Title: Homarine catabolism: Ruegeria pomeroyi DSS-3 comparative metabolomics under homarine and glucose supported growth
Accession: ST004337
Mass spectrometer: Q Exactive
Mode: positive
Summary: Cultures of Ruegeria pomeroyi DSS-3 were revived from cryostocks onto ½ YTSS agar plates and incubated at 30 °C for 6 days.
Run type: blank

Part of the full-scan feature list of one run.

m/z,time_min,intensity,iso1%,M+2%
82.0487,6.89,1.3e4,-,-
191.0095,6.91,3.5e4,-,-
183.1017,6.91,1.7e4,-,-
81.0454,6.94,1.2e5,-,-
164.0070,6.94,1.4e4,-,-
155.0539,6.94,1.4e4,-,-
102.0554,6.94,1.4e4,-,-
225.2074,6.96,1.4e5,-,-
172.1697,6.96,2.5e4,-,-
89.1079,6.96,1.6e4,-,-
312.0815,6.96,1.5e4,-,-
226.0911,6.98,1.1e5,-,-
120.0778,6.98,2.7e4,-,-
424.3632,6.98,1.6e4,-,-
189.1235,6.98,1.4e4,-,-
204.1093,6.99,2.0e4,-,-
186.0987,6.99,1.5e4,-,-
610.1840,6.99,1.4e4,-,-
256.2273,6.99,1.3e4,-,-
119.0688,7.01,2.6e4,-,-
217.1072,7.02,1.9e4,-,-
174.1126,7.02,1.7e4,-,-
240.1706,7.02,1.5e4,-,-
186.1126,7.02,1.3e4,-,-
392.2877,7.04,2.0e4,-,-
193.1589,7.04,1.7e4,-,-
147.9838,7.04,1.7e4,-,-
101.0350,7.04,1.3e4,-,-
113.0713,7.05,6.3e4,-,-
138.0663,7.05,5.7e4,-,-
109.0765,7.05,4.6e4,-,-
195.0880,7.05,4.2e4,-,-
165.0771,7.05,4.2e4,-,-
62.9825,7.05,3.6e4,-,-
139.0503,7.05,3.5e4,-,-
69.0455,7.05,3.1e4,-,-
107.0608,7.05,3.0e4,-,-
176.0923,7.05,3.0e4,-,-
96.0278,7.05,1.4e4,-,-
226.1075,7.05,1.4e4,-,-
